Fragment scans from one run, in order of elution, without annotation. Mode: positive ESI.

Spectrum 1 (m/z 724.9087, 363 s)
723.304  65% | 722.900  79% | 722.314  81% | 721.726  100% | 687.013  63% | 677.479  73% | 662.656  67% | 641.025  63%
637.864  69% | 613.037  79% | 585.775  83% | 521.930  65% | 467.138  65% | 438.024  60% | 416.996  69% | 414.265  58%
377.277  65% | 338.110  65% | 337.116  69% | 337.090  71% | 177.104  63% | 107.967  96%

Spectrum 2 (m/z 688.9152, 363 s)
686.424  88% | 683.314  67% | 664.097  78% | 657.824  76% | 650.153  71% | 642.824  84% | 564.635  73% | 537.357  71%
481.276  55% | 473.033  59% | 448.002  65% | 417.269  63% | 404.960  63% | 370.282  100% | 347.922  63% | 347.039  73%
323.003  73% | 315.213  86% | 277.223  80% | 226.946  71% | 137.923  76% | 82.057  86%

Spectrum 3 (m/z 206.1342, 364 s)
206.137  39% | 186.855  62% | 178.118  59% | 152.064  100% | 99.951  48%

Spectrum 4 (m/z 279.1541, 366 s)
279.156  100% | 277.184  36% | 277.134  34% | 265.016  48% | 252.006  33% | 250.123  35% | 241.254  34% | 240.028  29%
229.050  44% | 228.024  42% | 157.157  33% | 154.998  43% | 145.956  39% | 137.132  37% | 111.048  46%

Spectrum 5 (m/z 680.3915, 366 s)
680.394  100% | 677.920  44% | 677.878  28% | 677.386  35% | 669.391  31% | 669.252  35% | 619.154  31% | 615.845  32%
614.872  28% | 609.009  44% | 605.276  57% | 586.600  41% | 579.032  30% | 564.976  48% | 544.180  28% | 440.310  42%
365.133  60% | 337.087  30% | 305.146  31% | 227.196  31% | 197.871  29% | 186.233  27%

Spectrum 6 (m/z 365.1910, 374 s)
365.192  100% | 363.151  23% | 354.292  17% | 345.218  17% | 344.715  27% | 331.080  11% | 327.188  15% | 321.874  22%
312.111  19% | 302.780  19% | 280.027  22% | 255.312  28% | 253.068  20% | 252.951  18% | 251.078  26% | 245.099  28%
240.889  17% | 233.192  24% | 232.748  22% | 226.946  19% | 192.911  24% | 157.961  23%

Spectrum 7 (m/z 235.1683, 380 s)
235.171  100% | 233.101  7% | 233.072  29% | 187.891  28% | 158.931  42% | 135.052  29%

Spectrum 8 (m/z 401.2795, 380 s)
401.283  100% | 399.298  29% | 399.238  28% | 399.051  29% | 365.891  25% | 339.231  31% | 338.154  41% | 330.172  27%
325.200  31% | 323.229  35% | 316.895  15% | 293.147  30% | 246.766  30% | 240.238  35% | 239.237  73% | 231.027  27%
193.891  20% | 111.006  46% | 97.026  40%

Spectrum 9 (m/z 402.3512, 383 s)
400.241  10% | 399.047  14% | 397.133  12% | 386.113  12% | 375.325  15% | 344.158  10% | 341.229  10% | 340.226  10%
289.187  14% | 286.297  9% | 285.274  13% | 284.267  23% | 283.262  100% | 276.300  12% | 267.169  13% | 255.745  10%
223.928  14% | 213.076  16% | 210.105  13% | 169.033  14% | 158.069  12% | 109.102  12%

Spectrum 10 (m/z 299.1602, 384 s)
299.159  100% | 297.082  43% | 289.827  29% | 282.959  18% | 258.243  27% | 257.275  21% | 257.240  22% | 245.097  28%
240.754  32% | 209.194  21% | 202.994  26% | 201.856  20% | 163.991  26% | 162.113  35% | 156.952  35%

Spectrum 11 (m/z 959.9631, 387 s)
959.971  100% | 957.022  26% | 916.900  25% | 907.492  26% | 891.524  30% | 852.762  28% | 757.979  32% | 757.847  48%
752.913  31% | 738.343  26% | 683.179  23% | 638.055  44% | 596.795  25% | 530.826  36% | 454.929  28% | 447.817  29%
428.907  29% | 329.243  22% | 299.109  21% | 298.920  20% | 298.896  35% | 288.926  36%

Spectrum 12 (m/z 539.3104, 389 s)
539.310  100% | 537.341  40% | 537.311  27% | 536.836  43% | 536.310  36% | 500.996  24% | 475.287  28% | 473.912  31%
461.071  29% | 444.957  30% | 434.287  28% | 431.959  40% | 428.021  40% | 401.037  27% | 392.194  24% | 308.046  29%
295.249  30% | 288.956  26% | 267.143  24% | 227.210  29% | 158.840  24% | 92.996  30%

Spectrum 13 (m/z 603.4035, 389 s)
603.411  100% | 601.391  35% | 562.367  37% | 561.333  19% | 540.161  24% | 540.046  35% | 526.081  22% | 503.851  24%
470.936  28% | 470.241  24% | 365.135  32% | 341.265  23% | 332.955  27% | 292.979  4%

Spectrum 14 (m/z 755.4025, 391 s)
753.563  17% | 753.350  36% | 752.427  22% | 712.107  21% | 696.262  10% | 694.132  21% | 572.813  16% | 498.287  35%
414.833  36% | 366.140  67% | 365.144  100% | 352.085  30% | 333.158  30% | 317.890  21% | 301.375  36% | 300.167  32%
296.938  25% | 265.149  38% | 261.110  30% | 232.785  12% | 161.023  25% | 136.080  12%

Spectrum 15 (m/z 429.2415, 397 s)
429.244  99% | 427.305  17% | 426.228  14% | 418.762  15% | 414.213  17% | 408.195  17% | 404.068  17% | 401.192  18%
373.218  14% | 362.927  17% | 360.928  15% | 350.929  19% | 311.180  16% | 309.276  100% | 259.107  15% | 254.140  18%
235.147  17% | 227.207  33% | 179.142  20% | 151.140  14% | 133.030  19% | 123.121  14%

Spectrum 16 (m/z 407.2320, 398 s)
407.236  100% | 405.253  14% | 405.217  19% | 405.181  14% | 404.372  15% | 391.343  15% | 390.273  17% | 369.141  21%
367.110  9% | 363.177  18% | 341.239  22% | 337.101  17% | 318.991  19% | 313.199  18% | 312.002  21% | 305.164  23%
293.866  17% | 226.946  25% | 203.141  20%

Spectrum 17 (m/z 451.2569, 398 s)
451.262  100% | 449.292  20% | 448.786  23% | 448.268  26% | 443.271  35% | 442.782  32% | 442.279  31% | 417.143  18%
416.732  29% | 402.026  38% | 387.737  32% | 382.947  29% | 323.250  22% | 321.902  22% | 320.016  18% | 301.199  19%
262.943  24% | 242.942  21% | 236.030  21% | 228.204  21% | 227.201  56% | 224.115  20%

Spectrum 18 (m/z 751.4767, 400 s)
751.478  100% | 749.969  9% | 747.544  11% | 731.658  10% | 726.343  10% | 724.896  9% | 717.919  8% | 717.439  9%
716.419  11% | 715.388  9% | 693.640  8% | 690.393  9% | 685.335  10% | 661.756  9% | 635.936  12% | 552.312  8%
537.229  8% | 292.993  8% | 277.104  11% | 255.236  13% | 231.230  9% | 227.762  7%

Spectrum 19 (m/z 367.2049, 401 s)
365.255  14% | 365.191  28% | 365.139  100% | 326.691  7% | 326.083  13% | 314.207  12% | 285.284  19% | 284.015  11%
256.984  9% | 246.185  6% | 243.103  16% | 243.081  10% | 158.963  9% | 139.050  5% | 134.929  13% | 113.060  12%
102.944  10%

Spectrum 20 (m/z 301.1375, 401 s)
301.142  100% | 299.358  12% | 284.780  14% | 283.103  14% | 282.909  17% | 258.246  17% | 245.075  16% | 170.093  12%
137.011  18% | 135.121  14% | 131.965  10% | 121.098  18% | 121.022  11%

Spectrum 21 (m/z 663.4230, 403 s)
663.424  100% | 661.440  29% | 661.396  36% | 628.365  21% | 619.402  31% | 594.086  21% | 576.363  20% | 573.657  28%
573.400  17% | 563.988  26% | 558.984  25% | 547.407  18% | 514.045  22% | 384.081  21% | 376.911  28% | 341.221  19%
338.114  22% | 320.191  18% | 314.274  17% | 308.997  25% | 263.121  20% | 111.044  28%

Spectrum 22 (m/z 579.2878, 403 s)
577.389  32% | 576.402  21% | 576.369  16% | 576.320  18% | 559.643  32% | 559.322  24% | 558.970  23% | 558.654  23%
555.901  31% | 525.292  16% | 507.132  15% | 501.104  21% | 395.010  20% | 383.060  19% | 365.134  21% | 303.151  15%
302.139  30% | 301.136  100% | 255.210  26% | 234.160  20% | 227.201  17% | 188.951  25%

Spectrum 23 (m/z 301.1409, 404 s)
301.141  100% | 299.172  11% | 299.006  12% | 296.150  6% | 285.274  18% | 280.064  7% | 258.262  19% | 255.242  9%
246.029  10% | 212.150  17% | 203.039  24% | 189.030  15% | 188.860  22% | 181.079  15% | 167.865  16% | 165.086  17%
87.064  16%

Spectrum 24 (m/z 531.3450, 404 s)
531.345  100% | 529.814  30% | 529.644  39% | 529.311  43% | 522.645  13% | 499.247  16% | 485.425  31% | 466.266  37%
414.999  31% | 371.164  20% | 366.123  31% | 349.164  28% | 339.158  35% | 332.828  19% | 321.217  30% | 305.153  28%
301.134  26% | 293.201  31% | 214.895  32% | 135.012  30% | 108.967  28% | 86.943  29%

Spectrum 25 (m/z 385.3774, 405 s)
385.379  100% | 383.204  27% | 381.138  35% | 365.312  30% | 329.243  25% | 325.332  31% | 324.995  11% | 324.403  31%
324.326  44% | 297.089  35% | 283.270  14% | 281.912  32% | 279.019  25% | 263.095  35% | 230.897  31% | 225.043  36%
105.077  5% | 75.059  46%

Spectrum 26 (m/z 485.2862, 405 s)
485.285  45% | 482.832  20% | 482.316  18% | 481.809  22% | 479.745  42% | 477.938  20% | 467.935  26% | 445.208  28%
435.852  24% | 419.227  37% | 411.225  34% | 409.125  34% | 407.341  100% | 389.216  44% | 372.257  20% | 311.152  29%
287.149  27% | 272.777  31% | 264.922  29% | 241.174  38% | 239.153  28% | 174.910  33%

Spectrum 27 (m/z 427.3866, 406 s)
425.415  27% | 425.349  24% | 425.296  24% | 425.236  52% | 425.210  100% | 371.171  28% | 344.926  5% | 326.331  24%
325.332  30% | 324.330  98% | 319.870  12% | 289.925  26% | 281.174  25% | 219.070  44% | 131.091  29%

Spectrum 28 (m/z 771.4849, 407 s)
771.485  100% | 768.918  26% | 738.911  28% | 738.419  26% | 713.383  29% | 686.366  25% | 685.404  38% | 657.819  22%
551.298  24% | 507.271  22% | 459.291  23% | 430.922  30% | 414.793  31% | 379.186  36% | 379.140  24% | 357.789  25%
337.112  28% | 333.159  36% | 292.241  34% | 248.969  23% | 227.132  36% | 171.891  28%

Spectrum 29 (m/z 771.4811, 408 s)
771.488  100% | 768.416  11% | 767.412  12% | 685.366  11% | 677.811  11% | 590.443  8% | 574.014  11% | 507.262  9%
498.892  8% | 496.813  9% | 473.726  9% | 438.862  8% | 436.210  11% | 419.227  8% | 373.795  10% | 332.146  8%
331.167  11% | 271.189  12% | 258.950  8% | 231.112  10% | 171.068  10% | 127.039  8%

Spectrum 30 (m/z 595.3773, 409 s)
595.379  100% | 593.300  13% | 592.229  10% | 577.362  13% | 574.820  9% | 562.334  17% | 545.522  15% | 530.904  8%
526.853  6% | 517.361  12% | 509.275  10% | 500.890  9% | 492.899  8% | 480.923  14% | 420.336  14% | 400.898  7%
384.866  6% | 360.886  16% | 347.173  10% | 331.174  13% | 244.122  15% | 160.110  15%

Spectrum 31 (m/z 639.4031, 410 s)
639.404  100% | 637.337  13% | 637.045  11% | 600.267  13% | 554.306  13% | 553.311  11% | 539.274  11% | 525.319  12%
525.228  11% | 513.264  13% | 447.160  14% | 383.332  14% | 375.207  14% | 347.164  12% | 339.348  13% | 292.220  11%
287.152  13% | 271.143  14% | 200.098  11% | 155.073  13% | 135.061  13% | 127.039  12%

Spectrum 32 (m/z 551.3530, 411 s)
551.353  100% | 548.376  5% | 548.329  9% | 544.951  9% | 525.078  12% | 515.896  6% | 466.253  13% | 465.248  10%
416.249  13% | 380.839  11% | 372.937  10% | 368.955  12% | 338.114  11% | 335.860  10% | 324.128  11% | 303.130  13%
287.160  19% | 215.269  11% | 186.113  5% | 184.093  13% | 142.063  19% | 111.033  13%

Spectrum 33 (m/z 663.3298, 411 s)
663.333  100% | 659.643  17% | 655.611  15% | 644.422  17% | 637.343  15% | 636.875  21% | 545.393  15% | 544.391  15%
543.391  18% | 531.707  19% | 489.472  18% | 466.236  15% | 367.251  22% | 348.915  19% | 337.116  14% | 335.269  14%
303.921  15% | 302.849  16% | 301.141  20% | 253.138  15% | 234.090  20% | 128.960  18%

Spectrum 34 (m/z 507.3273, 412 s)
507.327  100% | 502.749  5% | 486.302  5% | 483.274  9% | 483.209  6% | 466.537  7% | 436.168  11% | 421.210  5%
404.809  5% | 392.084  8% | 388.953  6% | 376.436  10% | 354.821  11% | 292.047  2% | 286.866  3% | 231.112  12%
224.924  7% | 118.133  1%

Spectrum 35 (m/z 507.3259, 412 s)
507.326  100% | 505.377  7% | 501.389  9% | 496.273  7% | 488.368  10% | 487.901  6% | 475.301  7% | 468.784  8%
468.555  6% | 421.251  10% | 421.214  11% | 409.226  10% | 405.209  6% | 400.986  6% | 391.328  7% | 355.331  13%
336.937  5% | 274.114  11% | 250.117  6% | 244.007  7% | 241.130  8% | 146.110  15%

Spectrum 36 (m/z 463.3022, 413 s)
463.304  100% | 460.269  16% | 392.285  16% | 387.255  15% | 379.388  12% | 377.181  16% | 359.236  17% | 356.274  7%
330.327  11% | 329.245  19% | 327.224  26% | 322.063  23% | 313.989  14% | 291.065  16% | 283.693  3% | 278.165  8%
194.932  20% | 164.987  23% | 111.048  22%

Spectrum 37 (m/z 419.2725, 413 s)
419.277  100% | 417.322  13% | 417.285  5% | 416.306  15% | 377.966  12% | 363.068  7% | 358.414  12% | 331.225  14%
324.404  6% | 319.216  10% | 311.110  8% | 301.759  14% | 293.174  13% | 284.901  6% | 247.082  14% | 132.103  19%
119.883  2%

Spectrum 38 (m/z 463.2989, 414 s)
463.302  100% | 461.777  11% | 461.272  15% | 460.743  8% | 458.157  8% | 447.358  8% | 428.697  8% | 399.946  8%
394.946  8% | 364.909  9% | 349.179  8% | 334.155  8% | 315.058  10% | 309.091  8% | 307.142  9% | 276.842  9%
221.134  9% | 193.110  10% | 177.049  7% | 166.085  11% | 156.078  9% | 147.151  7%

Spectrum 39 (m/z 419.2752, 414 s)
419.278  100% | 417.394  17% | 417.364  31% | 417.297  10% | 415.494  7% | 380.256  19% | 371.873  8% | 357.428  22%
357.330  10% | 353.252  14% | 352.810  12% | 347.804  13% | 337.097  15% | 331.214  14% | 318.960  16% | 285.176  19%
282.139  13% | 271.038  20% | 210.939  10% | 148.031  16%

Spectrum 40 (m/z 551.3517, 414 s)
551.347  100% | 549.794  27% | 548.902  9% | 548.623  26% | 546.601  26% | 538.475  39% | 532.129  20% | 519.347  33%
480.273  28% | 467.255  16% | 466.227  24% | 465.245  20% | 438.136  25% | 332.948  18% | 330.874  12% | 158.958  24%
127.044  31%

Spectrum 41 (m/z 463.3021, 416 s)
463.302  100% | 461.247  26% | 461.179  19% | 460.914  16% | 457.817  28% | 456.812  29% | 439.196  20% | 425.231  14%
416.270  14% | 403.105  4% | 395.231  14% | 394.330  17% | 379.194  21% | 352.183  22% | 350.016  21% | 335.160  18%
327.004  13% | 289.211  4% | 276.876  18% | 219.099  16% | 182.090  17% | 165.089  21%

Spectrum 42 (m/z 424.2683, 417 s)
424.272  100% | 422.317  23% | 422.285  28% | 421.271  30% | 413.783  34% | 413.266  30% | 405.037  29% | 379.927  29%
367.293  23% | 336.163  19% | 331.226  26% | 313.203  20% | 294.160  21% | 293.178  21% | 288.924  27% | 224.948  18%
217.021  26% | 177.113  28%

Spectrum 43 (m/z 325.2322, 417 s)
325.232  40% | 323.250  37% | 310.275  40% | 303.279  31% | 293.181  46% | 286.283  22% | 285.275  100% | 268.276  33%
267.260  30% | 229.083  29% | 136.053  43%

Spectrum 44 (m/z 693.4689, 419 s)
693.470  100% | 680.944  7% | 670.374  8% | 650.341  9% | 629.962  4% | 603.382  4% | 548.343  8% | 425.210  7%
365.122  4% | 356.916  5% | 352.093  5% | 335.126  7% | 321.952  4% | 309.830  5% | 298.301  5% | 297.243  6%
293.044  7% | 288.929  7% | 277.193  6% | 264.906  8% | 226.946  9% | 122.898  5%

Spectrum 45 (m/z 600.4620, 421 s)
600.453  58% | 598.085  49% | 597.846  69% | 597.682  61% | 597.394  42% | 597.350  45% | 595.834  39% | 583.435  100%
578.946  56% | 541.263  56% | 470.332  38% | 465.235  35% | 445.197  46% | 415.279  65% | 350.892  37% | 308.179  61%
288.040  72% | 278.198  51% | 264.916  69% | 134.086  63% | 133.102  54% | 78.071  38%

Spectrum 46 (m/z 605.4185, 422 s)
605.423  100% | 603.397  6% | 602.396  4% | 600.136  4% | 596.538  6% | 583.350  9% | 576.033  7% | 562.320  5%
550.092  5% | 443.963  7% | 425.218  5% | 418.221  8% | 406.950  9% | 376.238  5% | 337.986  5% | 337.098  8%
332.175  5% | 315.220  5% | 295.157  6% | 280.827  10% | 263.131  7% | 209.940  6%

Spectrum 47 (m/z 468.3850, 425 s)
466.283  31% | 465.986  27% | 465.784  31% | 465.272  43% | 453.271  32% | 451.359  100% | 407.950  30% | 407.339  27%
386.022  25% | 385.166  30% | 382.834  43% | 379.356  25% | 354.896  27% | 353.888  43% | 332.962  43% | 299.147  24%
286.152  35% | 282.966  28% | 247.279  28% | 239.079  24% | 194.934  24% | 133.083  35%

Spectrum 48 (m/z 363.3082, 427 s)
363.310  100% | 361.359  49% | 361.197  47% | 361.155  25% | 335.863  48% | 328.391  7% | 323.196  18% | 309.785  20%
298.270  27% | 297.247  31% | 260.876  55% | 257.262  33% | 254.073  48% | 195.120  38% | 177.110  34% | 173.838  46%
133.083  40%

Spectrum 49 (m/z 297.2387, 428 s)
297.239  100% | 295.144  11% | 295.109  10% | 293.263  10% | 288.720  8% | 285.738  7% | 276.263  13% | 269.912  4%
258.259  7% | 257.252  17% | 257.150  8% | 253.934  12% | 253.122  7% | 245.224  6% | 243.761  11% | 241.121  15%
239.871  11% | 235.227  11% | 221.004  5% | 209.782  7% | 158.966  23% | 95.087  14%

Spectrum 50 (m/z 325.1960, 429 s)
325.198  100% | 323.662  7% | 323.279  13% | 318.903  7% | 315.903  11% | 304.285  13% | 303.296  10% | 286.809  9%
286.139  6% | 285.277  18% | 283.294  6% | 269.128  27% | 256.892  17% | 210.186  14% | 196.965  8% | 168.870  6%
147.006  15% | 99.085  19%

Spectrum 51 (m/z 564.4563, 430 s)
562.334  73% | 561.395  53% | 561.344  49% | 552.335  73% | 539.302  62% | 538.960  67% | 538.304  87% | 497.794  65%
479.331  55% | 465.278  91% | 432.899  51% | 392.025  51% | 362.924  71% | 337.112  65% | 334.901  51% | 314.998  55%
270.289  100% | 270.268  58% | 267.156  78% | 261.114  58% | 239.230  75% | 129.048  69%

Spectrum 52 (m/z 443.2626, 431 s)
443.260  100% | 441.312  8% | 441.187  5% | 440.318  6% | 440.249  11% | 437.237  7% | 432.774  9% | 432.298  8%
424.365  6% | 400.730  12% | 396.855  6% | 386.468  5% | 376.331  6% | 375.178  7% | 350.672  7% | 347.210  7%
342.045  6% | 328.922  6% | 256.771  5% | 255.231  12% | 217.118  6% | 217.077  8%

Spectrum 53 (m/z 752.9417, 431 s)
752.952  100% | 750.971  21% | 750.774  27% | 750.468  38% | 749.934  22% | 749.507  20% | 686.920  20% | 686.476  21%
686.419  24% | 659.004  28% | 615.968  25% | 613.245  23% | 601.346  23% | 426.237  28% | 365.135  24% | 283.272  43%
255.229  26% | 227.201  24% | 220.936  21% | 204.150  24% | 119.055  25% | 104.990  28%

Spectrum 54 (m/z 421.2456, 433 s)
421.247  100% | 418.240  42% | 408.855  4% | 400.165  26% | 377.371  15% | 352.900  19% | 329.156  28% | 295.205  29%
270.900  35% | 256.229  29% | 255.225  27% | 239.146  37% | 149.028  21% | 135.044  24%

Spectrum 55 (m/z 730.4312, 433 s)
730.430  100% | 728.517  15% | 727.965  31% | 721.470  18% | 685.861  16% | 681.568  15% | 617.026  20% | 525.935  15%
510.773  18% | 490.767  15% | 438.803  16% | 431.269  15% | 421.226  17% | 415.137  16% | 365.126  15% | 304.070  15%
283.258  33% | 278.245  14% | 238.815  14% | 221.137  15% | 185.151  20% | 91.925  16%

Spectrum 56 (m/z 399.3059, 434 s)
399.311  100% | 397.319  23% | 397.264  15% | 381.329  12% | 356.112  14% | 354.319  17% | 352.859  16% | 330.932  19%
311.279  8% | 257.763  16% | 255.229  13% | 241.777  7% | 233.870  3% | 208.107  19% | 180.209  8% | 107.086  22%

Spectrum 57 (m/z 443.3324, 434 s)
443.336  100% | 441.179  24% | 440.857  20% | 428.191  21% | 419.174  21% | 395.207  21% | 387.925  12% | 330.979  28%
329.189  24% | 266.178  38% | 259.986  32% | 255.241  32% | 208.153  24% | 184.894  23% | 136.929  25%

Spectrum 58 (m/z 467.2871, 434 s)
467.286  100% | 465.278  22% | 464.819  20% | 457.314  17% | 456.804  21% | 425.288  15% | 402.813  12% | 399.731  16%
338.795  11% | 337.214  12% | 336.130  16% | 332.955  7% | 330.903  12% | 330.403  17% | 236.238  16% | 221.131  16%
136.043  12%

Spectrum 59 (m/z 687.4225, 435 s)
685.432  77% | 684.392  80% | 675.910  54% | 675.408  87% | 666.063  100% | 620.461  52% | 620.392  68% | 600.745  87%
571.779  54% | 552.054  91% | 550.503  54% | 545.866  68% | 532.156  66% | 515.977  55% | 435.100  79% | 356.119  71%
292.241  62% | 283.260  62% | 246.275  79% | 189.805  43% | 177.107  87% | 155.073  48%

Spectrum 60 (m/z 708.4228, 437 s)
708.423  100% | 706.102  18% | 705.950  20% | 705.150  24% | 704.918  18% | 697.959  22% | 686.403  27% | 683.434  18%
677.909  22% | 645.715  17% | 619.336  24% | 573.175  21% | 514.865  17% | 498.887  20% | 394.250  22% | 365.147  34%
353.068  16% | 338.099  19% | 309.858  19% | 269.967  27% | 216.927  17% | 133.085  17%

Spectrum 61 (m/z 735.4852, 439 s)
735.478  100% | 733.438  15% | 732.449  41% | 731.103  26% | 719.455  20% | 692.486  31% | 640.179  18% | 610.827  19%
601.785  19% | 532.896  21% | 507.262  17% | 461.285  25% | 425.206  29% | 420.883  20% | 392.170  15% | 357.239  16%
354.948  26% | 326.950  20% | 281.171  16% | 243.979  22% | 242.954  32% | 233.070  36%

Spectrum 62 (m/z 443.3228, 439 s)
441.388  40% | 441.304  54% | 435.374  38% | 424.160  100% | 397.045  90% | 395.821  58% | 387.188  54% | 350.742  72%
331.257  78% | 311.303  94%

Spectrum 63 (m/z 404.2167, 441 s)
404.218  100% | 361.234  20% | 359.058  10% | 346.984  28% | 325.264  43% | 320.344  23% | 270.969  22% | 270.098  20%
266.957  17% | 264.142  19% | 259.155  27% | 245.109  25% | 220.167  18% | 193.079  20% | 185.091  25% | 169.911  20%
167.041  20%

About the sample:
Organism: Homo sapiens
Acquired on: maXis
Extract: ethanol-water (1:1)
Material: skin swab
Method: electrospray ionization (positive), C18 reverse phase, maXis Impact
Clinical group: healthy
Data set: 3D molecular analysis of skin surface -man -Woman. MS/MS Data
